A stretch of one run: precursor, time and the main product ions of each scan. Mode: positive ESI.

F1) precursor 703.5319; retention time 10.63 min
177.087,999;
193.118,159;
194.125,119;
209.151,103;
227.049,92;
233.221,126;
239.236,166;
265.179,340;
293.209,82;
318.195,89;
337.233,747;
338.237,192;
355.069,130;
359.023,123;
411.351,77;
425.326,79;
426.323,202;
445.299,93;
496.345,90;
563.506,338;
564.507,274;
579.361,171;
593.398,80;
594.404,160;
634.568,85;
700.573,78;
701.565,102;
701.633,82

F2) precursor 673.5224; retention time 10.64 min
177.088,999;
178.092,146;
179.098,47;
193.119,556;
221.130,24;
235.167,38;
249.140,30;
265.177,313;
266.181,79;
300.199,24;
311.283,27;
313.272,41;
337.235,882;
338.239,121;
353.268,86;
355.245,47;
359.214,26;
377.327,44;
411.309,25;
425.319,106;
426.328,35;
471.388,24;
497.384,293;
498.382,95;
573.494,36;
574.486,73;
575.499,62;
671.507,35

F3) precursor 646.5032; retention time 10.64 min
167.082,51;
175.111,71;
177.090,262;
192.109,64;
193.117,256;
194.131,60;
204.135,49;
205.104,50;
209.148,59;
249.167,67;
251.177,85;
253.189,52;
257.159,48;
267.142,66;
337.235,188;
338.234,92;
353.275,50;
363.213,61;
377.322,999;
378.326,528;
380.276,59;
393.311,120;
395.313,84;
411.365,101;
498.400,56;
553.305,53;
643.493,76;
643.606,73

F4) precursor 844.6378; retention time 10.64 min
187.073,307;
195.058,353;
209.078,999;
213.165,447;
215.175,263;
217.107,304;
237.073,355;
247.023,274;
253.122,279;
261.216,501;
277.216,670;
278.249,263;
285.154,491;
303.127,613;
331.153,319;
347.223,271;
429.370,302;
662.604,340;
664.589,389;
732.464,289;
761.595,511;
783.583,547;
784.595,350;
808.003,496;
813.581,271;
817.569,846;
841.562,355;
842.612,396

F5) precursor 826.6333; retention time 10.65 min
187.147,70;
189.167,59;
197.081,999;
198.081,119;
201.165,97;
217.084,54;
217.195,55;
219.100,84;
223.095,57;
229.197,91;
231.101,135;
235.095,71;
237.111,205;
238.116,54;
241.197,73;
243.213,52;
245.120,65;
249.108,50;
255.208,52;
259.129,66;
275.130,52;
277.136,50;
281.225,51;
309.278,299;
310.278,79;
311.298,69;
321.256,51;
824.593,49

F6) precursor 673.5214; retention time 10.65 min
167.097,41;
177.088,763;
191.101,86;
193.120,518;
194.121,49;
209.158,48;
233.180,44;
265.177,236;
266.175,49;
269.190,41;
281.210,50;
304.158,54;
337.234,999;
338.234,196;
353.268,66;
377.303,43;
411.362,54;
425.326,150;
426.322,63;
436.496,38;
476.392,42;
497.381,177;
498.389,86;
501.389,39;
575.505,101;
633.511,43;
670.520,45;
670.629,45

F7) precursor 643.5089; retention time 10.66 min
177.089,839;
178.101,40;
179.106,39;
193.119,687;
193.161,37;
196.119,28;
209.157,62;
243.127,27;
249.141,26;
265.174,87;
268.191,47;
313.274,46;
337.234,999;
337.326,27;
338.237,194;
339.236,31;
353.267,113;
354.268,62;
377.318,166;
411.365,43;
412.402,27;
421.306,26;
497.379,466;
498.388,69;
499.387,36;
624.554,35;
640.485,28;
641.557,32

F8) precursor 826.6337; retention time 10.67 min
182.059,38;
187.075,44;
187.149,38;
197.080,999;
198.084,163;
199.140,43;
201.162,86;
203.179,74;
211.096,44;
215.180,65;
221.114,45;
227.183,68;
230.207,49;
231.100,100;
233.114,49;
235.099,63;
237.106,180;
263.125,234;
275.129,56;
279.208,40;
281.229,40;
287.172,39;
307.257,48;
309.277,654;
310.279,66;
313.178,49;
467.363,39;
766.523,51

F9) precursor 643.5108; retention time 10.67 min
177.090,999;
177.131,30;
178.092,40;
193.120,762;
194.121,54;
209.152,39;
221.127,35;
261.222,33;
265.177,89;
299.070,33;
337.234,954;
338.239,138;
339.236,75;
345.147,32;
352.247,30;
353.266,56;
354.270,47;
355.244,33;
359.331,35;
369.335,36;
377.319,37;
497.386,439;
498.381,177;
593.536,32;
623.495,32;
640.493,35;
641.537,31;
641.604,33

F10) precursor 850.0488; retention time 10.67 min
213.119,30;
217.190,28;
283.260,43;
299.062,60;
300.074,45;
311.148,25;
355.071,85;
356.066,81;
357.068,37;
359.031,59;
373.084,45;
407.127,32;
408.188,26;
411.357,29;
444.194,32;
461.238,27;
579.384,26;
639.885,26;
675.986,32;
789.576,27;
808.001,999;
808.994,208;
817.570,432;
818.579,338;
818.661,40;
819.580,98;
847.565,27;
847.625,36

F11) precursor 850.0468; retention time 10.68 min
225.040,45;
267.003,49;
277.220,30;
281.050,59;
285.009,45;
299.062,52;
302.139,44;
310.274,33;
340.046,42;
348.141,36;
355.071,195;
356.074,49;
357.070,50;
359.036,53;
366.158,30;
371.100,29;
429.092,55;
431.088,33;
464.262,28;
499.375,28;
807.997,999;
809.004,213;
810.001,42;
817.574,567;
818.577,276;
819.576,95;
846.642,39;
847.612,59

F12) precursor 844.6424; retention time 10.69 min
179.139,405;
197.097,405;
209.079,999;
229.129,430;
237.090,561;
257.117,830;
258.205,421;
283.289,455;
303.124,556;
304.126,506;
333.195,531;
355.069,809;
359.024,940;
433.344,809;
482.432,472;
508.325,413;
541.388,514;
663.611,813;
680.593,409;
761.620,434;
762.625,502;
783.592,742;
784.585,927;
817.578,982;
840.682,653;
841.589,413;
842.609,620;
842.675,481

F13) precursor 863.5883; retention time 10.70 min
175.107,28;
188.087,29;
193.161,33;
265.107,94;
275.088,35;
283.266,27;
284.266,27;
293.106,74;
311.115,129;
328.315,37;
351.252,28;
361.155,30;
370.278,31;
662.604,28;
679.600,50;
680.597,55;
691.429,28;
701.593,57;
751.474,36;
782.592,28;
792.592,32;
801.570,38;
803.558,102;
804.581,61;
859.610,59;
861.577,206;
861.666,36;
863.590,999

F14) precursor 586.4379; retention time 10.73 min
265.186,27;
333.248,25;
342.218,27;
362.187,57;
418.248,290;
419.255,68;
474.313,999;
475.314,207;
476.319,57;
523.501,23;
530.372,234;
531.383,106

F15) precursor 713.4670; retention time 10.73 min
275.275,46;
277.218,99;
279.228,42;
281.211,45;
283.123,44;
288.095,41;
291.198,48;
293.303,63;
325.248,43;
328.172,47;
385.391,42;
398.210,44;
426.388,45;
566.341,56;
573.488,83;
574.491,42;
575.499,47;
595.469,52;
627.568,43;
640.560,54;
683.510,40;
692.489,54;
693.481,116;
695.454,53;
695.620,50;
710.543,57;
711.530,50;
713.465,999

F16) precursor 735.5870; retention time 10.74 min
279.138,44;
297.138,46;
335.273,49;
363.271,41;
367.342,48;
391.258,999;
391.324,43;
391.401,40;
392.227,47;
392.270,150;
393.251,72;
394.254,39;
409.269,127;
410.272,49;
494.400,77;
521.391,404;
522.393,60;
522.423,49;
523.410,60;
539.404,113;
552.564,42;
623.451,67;
651.529,126;
652.524,92;
677.476,53;
732.411,78;
733.410,67;
735.589,184

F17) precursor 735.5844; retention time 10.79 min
164.117,122;
191.143,114;
204.099,111;
251.140,184;
279.134,254;
279.200,109;
285.113,134;
343.248,121;
391.255,999;
392.259,552;
393.268,145;
409.273,342;
410.284,192;
506.338,124;
521.392,389;
522.379,99;
522.421,206;
572.319,95;
608.587,110;
623.475,231;
624.457,117;
651.539,210;
652.527,141;
652.625,93;
670.006,159;
687.714,102;
732.416,256;
735.589,665

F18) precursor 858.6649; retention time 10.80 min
209.080,208;
229.143,111;
247.090,251;
264.093,94;
277.136,99;
277.217,165;
293.099,136;
297.274,304;
309.281,468;
310.285,91;
311.113,691;
312.117,105;
330.260,266;
384.380,104;
497.306,94;
508.433,182;
526.447,131;
527.444,205;
579.285,90;
678.602,999;
679.603,527;
680.609,126;
696.623,434;
697.614,206;
801.557,143;
802.554,115;
809.613,98;
855.607,165

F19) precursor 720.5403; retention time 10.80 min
181.117,87;
219.173,60;
267.162,56;
278.141,112;
323.126,67;
366.165,74;
421.285,69;
435.312,62;
452.314,151;
453.214,69;
453.305,171;
548.417,74;
549.403,134;
550.446,55;
564.421,101;
565.427,104;
577.521,284;
578.512,123;
579.355,96;
608.409,353;
609.420,76;
610.420,63;
660.517,59;
679.514,67;
703.490,57;
705.509,217;
718.540,61;
720.546,999

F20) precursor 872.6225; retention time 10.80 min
197.078,43;
203.177,38;
210.070,42;
275.127,59;
279.228,38;
288.157,45;
293.179,43;
297.223,39;
305.105,37;
313.265,40;
323.114,35;
331.163,39;
334.184,44;
336.221,41;
362.158,77;
363.173,107;
364.155,38;
374.196,48;
395.234,54;
420.205,38;
481.392,43;
644.439,41;
812.592,61;
813.606,69;
820.573,62;
869.661,111;
870.612,118;
872.622,999

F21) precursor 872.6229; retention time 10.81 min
193.147,24;
197.087,32;
232.216,29;
268.090,28;
289.202,25;
295.254,35;
323.112,65;
325.136,47;
335.167,31;
350.162,35;
362.160,77;
363.168,41;
364.150,30;
374.192,27;
381.171,26;
420.201,92;
429.372,40;
532.324,27;
575.497,26;
756.418,26;
760.491,28;
810.581,51;
812.609,62;
813.600,30;
869.557,30;
869.640,54;
870.600,230;
872.622,999

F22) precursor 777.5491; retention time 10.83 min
183.066,168;
184.072,180;
185.075,71;
189.166,57;
209.217,38;
221.078,141;
231.213,43;
249.077,44;
262.163,37;
267.085,114;
268.089,43;
268.102,52;
282.142,40;
285.098,101;
286.103,68;
316.165,41;
355.074,37;
359.032,47;
433.308,45;
663.400,46;
664.420,46;
665.419,97;
693.991,346;
717.517,127;
774.563,42;
775.534,596;
775.603,127;
777.548,999

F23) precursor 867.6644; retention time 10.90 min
179.070,36;
203.122,28;
274.143,44;
276.024,32;
290.177,85;
300.164,35;
316.150,65;
323.117,119;
334.165,113;
335.171,41;
342.136,39;
344.144,100;
345.155,45;
347.102,38;
352.193,30;
360.140,131;
361.145,34;
362.161,999;
363.161,206;
378.150,47;
380.171,587;
381.177,42;
398.169,30;
436.239,154;
726.343,34;
835.587,34;
865.616,147;
867.677,56

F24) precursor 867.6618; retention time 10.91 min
244.177,36;
270.149,36;
276.161,45;
286.144,57;
314.148,61;
316.151,179;
317.157,47;
318.172,77;
323.114,102;
332.147,46;
334.167,109;
344.150,63;
345.154,82;
360.147,115;
361.147,70;
362.159,999;
363.164,241;
378.152,119;
380.170,472;
381.167,92;
382.177,59;
398.186,37;
436.233,172;
437.231,78;
492.317,68;
810.576,38;
838.609,35;
865.606,97

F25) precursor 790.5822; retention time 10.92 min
184.074,69;
207.104,37;
226.130,45;
235.094,44;
238.085,41;
239.228,41;
347.299,44;
348.171,38;
349.189,54;
359.024,47;
377.179,65;
415.350,41;
506.311,107;
507.305,38;
569.419,48;
575.500,77;
576.512,113;
618.433,70;
619.439,46;
639.417,44;
705.509,58;
710.389,44;
747.583,38;
786.583,52;
787.591,142;
788.569,94;
788.604,76;
790.580,999

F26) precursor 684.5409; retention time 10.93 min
193.051,136;
195.062,129;
209.112,46;
221.046,318;
239.055,999;
240.058,157;
241.067,71;
257.072,71;
280.260,79;
285.122,55;
294.140,41;
295.113,230;
313.147,55;
351.251,95;
362.334,41;
398.397,49;
407.230,60;
409.243,44;
411.377,48;
461.426,59;
465.060,44;
494.422,69;
501.511,41;
577.369,46;
627.463,41;
681.581,42;
682.514,46;
682.625,42

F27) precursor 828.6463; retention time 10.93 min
175.107,169;
177.055,161;
182.090,161;
196.069,535;
197.079,999;
198.089,168;
208.135,156;
210.077,286;
212.098,185;
218.118,169;
221.187,158;
228.087,555;
231.115,179;
237.113,172;
238.117,301;
243.102,174;
271.164,163;
279.145,156;
293.220,184;
296.149,281;
309.274,246;
354.200,179;
399.375,174;
435.409,231;
438.250,156;
810.620,238;
826.588,320;
828.651,223

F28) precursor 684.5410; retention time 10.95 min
169.048,87;
179.032,98;
193.053,109;
195.061,160;
221.041,406;
222.045,93;
223.059,75;
224.152,75;
239.056,999;
240.073,69;
241.067,131;
251.290,74;
257.062,72;
261.217,67;
262.249,86;
270.279,78;
273.182,67;
283.122,74;
286.183,85;
295.118,168;
306.172,69;
313.129,101;
401.261,67;
407.236,89;
425.204,72;
496.399,71;
681.666,96;
682.500,102

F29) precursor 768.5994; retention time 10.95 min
250.144,209;
276.120,172;
278.138,999;
282.277,116;
284.146,152;
294.134,142;
295.131,150;
312.144,142;
322.129,665;
323.131,160;
335.207,172;
350.196,352;
368.203,315;
391.286,426;
424.267,727;
425.278,387;
480.332,679;
519.366,176;
554.413,148;
579.369,123;
580.363,209;
587.328,137;
706.496,240;
707.511,181;
727.506,126;
764.608,150;
765.553,212;
766.608,177

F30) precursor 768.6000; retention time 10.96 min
232.127,149;
251.147,123;
266.138,152;
276.122,376;
278.137,999;
279.134,141;
294.135,465;
304.118,145;
322.129,702;
323.136,173;
335.221,143;
350.196,174;
368.210,145;
378.190,114;
391.284,267;
396.204,142;
424.269,418;
425.274,187;
442.275,151;
480.327,196;
481.334,271;
498.340,187;
554.397,208;
579.357,197;
588.331,131;
706.496,287;
765.628,222;
766.547,130

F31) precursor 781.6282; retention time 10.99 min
184.073,203;
218.153,82;
244.133,414;
245.138,72;
246.149,444;
247.156,112;
264.154,61;
272.128,58;
274.144,184;
290.139,466;
291.143,79;
292.152,149;
306.136,99;
308.150,114;
316.117,177;
317.122,86;
318.132,464;
334.128,109;
336.145,999;
337.143,179;
346.203,96;
354.149,126;
521.386,88;
720.612,155;
721.611,85;
778.578,66;
779.561,117;
779.616,115

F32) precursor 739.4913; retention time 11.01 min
184.900,57;
185.131,52;
197.019,58;
233.124,75;
235.124,52;
277.226,102;
279.129,205;
297.145,66;
309.279,218;
310.286,55;
335.275,49;
377.322,121;
391.264,243;
392.265,154;
409.269,56;
412.364,53;
427.290,44;
441.255,49;
521.401,130;
522.395,88;
599.498,139;
651.526,53;
735.586,160;
736.597,181;
737.494,81;
737.600,148;
737.712,48;
739.497,999

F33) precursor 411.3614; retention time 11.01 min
170.109,160;
174.099,125;
175.107,356;
176.114,203;
179.101,157;
185.134,317;
191.178,142;
193.191,125;
197.127,126;
201.165,134;
213.163,363;
215.169,189;
217.154,150;
225.164,219;
235.241,176;
241.190,144;
241.220,176;
247.244,262;
253.201,345;
254.204,165;
267.206,125;
271.208,277;
295.240,200;
299.271,166;
393.359,197;
394.355,192;
395.367,190;
411.358,999

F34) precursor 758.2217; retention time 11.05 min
221.087,78;
222.078,80;
225.042,569;
227.022,119;
239.098,399;
240.102,76;
281.051,334;
282.056,153;
286.009,134;
296.106,75;
299.061,999;
301.057,173;
326.964,92;
341.019,118;
342.021,122;
355.072,342;
359.027,450;
360.029,141;
361.019,155;
378.324,86;
415.033,231;
416.037,319;
417.045,141;
427.361,80;
429.087,196;
430.096,136;
645.443,95;
756.565,139

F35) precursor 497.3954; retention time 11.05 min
223.097,80;
252.196,86;
272.235,75;
273.111,110;
288.277,65;
317.285,71;
367.225,110;
389.164,33;
410.376,157;
422.442,91;
439.389,91;
450.405,116;
465.362,164;
466.370,63;
483.377,59;
495.530,68;
497.394,999

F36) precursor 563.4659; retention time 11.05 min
192.110,121;
195.129,112;
209.119,999;
221.116,73;
237.118,430;
238.110,84;
249.138,89;
278.245,100;
310.326,87;
310.924,96;
387.969,77;
410.432,95;
413.254,115;
433.328,79;
444.061,83;
486.359,104;
497.361,100;
513.481,95;
529.431,95;
530.426,131;
540.334,73;
546.515,81;
555.347,116;
560.412,76;
561.305,105;
561.402,99;
561.466,173;
561.519,263

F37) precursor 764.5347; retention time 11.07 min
221.086,99;
239.090,107;
241.089,128;
283.044,93;
290.143,127;
299.061,148;
300.061,103;
303.059,99;
337.155,83;
355.067,103;
356.075,168;
357.073,111;
358.070,83;
359.032,198;
360.028,122;
361.028,122;
415.034,128;
417.027,157;
418.031,93;
424.273,137;
453.222,181;
579.362,788;
580.364,255;
705.498,999;
706.505,514;
706.591,109;
707.502,92;
761.575,206

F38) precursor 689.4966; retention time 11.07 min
223.061,24;
241.068,35;
261.181,21;
265.251,18;
321.248,20;
352.262,18;
368.276,26;
425.268,20;
436.095,25;
451.355,23;
453.216,38;
465.245,37;
466.251,21;
506.306,22;
531.308,19;
577.366,200;
578.383,103;
579.375,63;
580.379,41;
650.619,21;
658.460,22;
686.436,21;
686.546,18;
686.579,21;
686.647,26;
687.587,24;
687.644,19;
689.497,999

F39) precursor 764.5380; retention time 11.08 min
227.041,146;
241.092,144;
284.046,114;
299.062,534;
300.061,313;
301.058,336;
343.018,136;
344.016,112;
355.072,103;
356.069,218;
357.067,156;
358.077,138;
360.029,152;
361.029,288;
362.021,116;
363.029,122;
417.033,130;
418.034,187;
431.088,185;
453.220,113;
454.224,101;
579.358,489;
580.363,201;
581.364,119;
705.503,999;
706.506,312;
707.506,229;
761.556,107

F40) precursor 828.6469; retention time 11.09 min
175.143,74;
191.070,57;
197.080,999;
198.082,69;
199.147,94;
203.188,82;
205.197,50;
211.092,58;
213.160,65;
217.084,151;
217.193,98;
229.201,59;
232.125,62;
235.096,64;
240.079,50;
249.109,52;
262.096,50;
263.127,71;
277.145,61;
313.283,55;
351.237,51;
445.272,50;
543.373,67;
705.494,121;
705.526,88;
825.573,73;
825.628,50;
826.608,103

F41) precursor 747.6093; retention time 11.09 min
187.078,36;
199.174,30;
253.253,39;
284.131,41;
327.077,41;
335.227,38;
336.189,45;
411.347,33;
433.326,55;
447.247,30;
454.201,31;
454.310,32;
525.027,34;
551.500,62;
566.340,34;
579.352,31;
606.472,34;
607.394,32;
609.446,31;
643.533,29;
699.491,31;
705.487,64;
707.505,38;
709.374,34;
713.617,29;
744.546,35;
745.593,199;
747.613,999

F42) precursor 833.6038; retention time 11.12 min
190.168,13;
197.087,19;
198.083,33;
219.124,12;
231.107,13;
342.316,14;
387.340,12;
422.202,14;
423.272,12;
553.250,12;
579.358,30;
581.371,13;
599.503,12;
700.319,12;
705.500,22;
787.591,11;
808.001,31;
829.639,14;
830.590,18;
831.590,533;
833.604,999

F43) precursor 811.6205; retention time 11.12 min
181.079,330;
182.055,519;
184.072,658;
197.085,999;
203.064,363;
219.104,312;
220.078,338;
236.034,465;
237.108,338;
249.108,323;
259.134,385;
267.094,392;
279.102,301;
293.133,374;
329.167,298;
333.139,327;
377.373,301;
382.200,341;
436.212,291;
496.309,305;
535.288,338;
550.400,294;
671.496,341;
776.561,305;
778.592,320;
789.568,327;
809.604,614;
809.655,480

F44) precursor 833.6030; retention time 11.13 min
184.122,8;
197.079,25;
231.063,10;
239.178,9;
295.171,11;
325.141,11;
379.090,10;
448.363,8;
463.366,9;
632.451,9;
650.609,13;
651.479,10;
651.601,9;
693.571,8;
705.497,21;
707.508,12;
718.573,8;
761.584,10;
779.570,9;
798.701,10;
829.611,8;
830.589,17;
831.592,369;
833.604,999

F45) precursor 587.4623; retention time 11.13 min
203.108,138;
209.082,53;
235.103,102;
245.157,113;
252.269,78;
255.212,92;
264.278,88;
300.285,159;
303.224,81;
319.177,50;
320.300,56;
331.229,185;
332.240,82;
344.262,81;
428.416,71;
480.358,82;
501.901,60;
511.448,155;
521.484,66;
522.498,65;
529.461,127;
535.414,65;
548.540,57;
553.506,63;
565.993,84;
584.434,74;
585.481,151;
587.465,999

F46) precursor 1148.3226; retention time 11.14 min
223.064,91;
225.040,66;
227.039,65;
241.093,66;
281.051,175;
285.005,137;
299.063,413;
300.062,115;
301.060,84;
341.017,107;
355.068,999;
356.071,337;
357.069,201;
358.067,85;
359.029,294;
360.027,92;
361.023,67;
371.100,660;
372.099,214;
373.099,191;
429.091,759;
430.093,131;
431.088,147;
445.118,247;
446.130,85;
447.116,104;
448.112,76;
503.113,198

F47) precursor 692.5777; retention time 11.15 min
173.170,54;
195.097,42;
211.147,36;
251.129,30;
267.122,33;
313.272,39;
337.174,44;
353.278,44;
381.346,31;
383.372,31;
393.329,39;
406.291,41;
409.292,45;
495.517,36;
550.473,34;
565.354,39;
579.350,47;
597.494,62;
620.393,39;
622.589,33;
634.644,38;
671.505,42;
678.612,31;
689.501,69;
689.703,50;
690.499,105;
690.552,42;
692.579,999

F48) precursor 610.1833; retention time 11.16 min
221.086,135;
225.042,65;
239.094,362;
240.096,107;
241.091,50;
266.997,178;
268.981,45;
281.050,236;
285.009,415;
286.010,120;
299.061,359;
300.062,84;
301.062,36;
303.021,47;
326.962,55;
344.976,78;
355.070,999;
356.070,406;
357.067,172;
373.079,46;
374.080,35;
400.983,175;
401.983,70;
415.033,127;
417.036,39;
418.995,135;
419.997,63;
420.992,44

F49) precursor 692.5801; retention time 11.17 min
179.103,64;
191.139,50;
225.221,60;
245.144,65;
294.169,56;
309.283,58;
325.221,51;
340.933,65;
353.189,56;
369.363,58;
395.260,53;
406.303,72;
436.272,59;
499.035,58;
510.411,64;
566.346,64;
573.810,55;
575.491,49;
575.670,56;
634.516,59;
662.430,61;
689.440,53;
689.504,57;
690.432,51;
690.482,51;
690.543,56;
690.590,104;
692.581,999

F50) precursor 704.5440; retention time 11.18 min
190.125,165;
245.116,414;
276.159,167;
286.142,740;
287.147,205;
304.156,545;
305.158,144;
322.165,908;
323.167,113;
327.079,331;
350.159,605;
351.158,136;
359.027,121;
368.166,146;
411.363,181;
434.287,721;
435.298,312;
453.216,866;
454.223,229;
462.285,493;
463.283,177;
546.417,143;
579.357,999;
580.365,619;
591.382,120;
592.422,310;
701.532,149;
704.538,236

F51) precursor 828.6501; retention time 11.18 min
192.152,116;
197.080,999;
198.085,111;
207.180,93;
219.102,128;
221.110,115;
222.094,96;
223.098,107;
245.117,102;
250.250,100;
261.110,93;
265.924,98;
269.114,104;
280.272,107;
308.240,101;
365.318,100;
453.212,99;
485.479,99;
580.360,113;
587.307,102;
595.432,98;
650.603,228;
651.622,122;
705.498,94;
707.530,111;
784.620,103;
825.602,104;
826.643,124

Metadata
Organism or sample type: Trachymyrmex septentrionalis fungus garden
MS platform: maXis
Extract: dichloromethane/methanol
Material: fungus garden
Method: C18 reversed phase, ESI, maXis Q-TOF
Data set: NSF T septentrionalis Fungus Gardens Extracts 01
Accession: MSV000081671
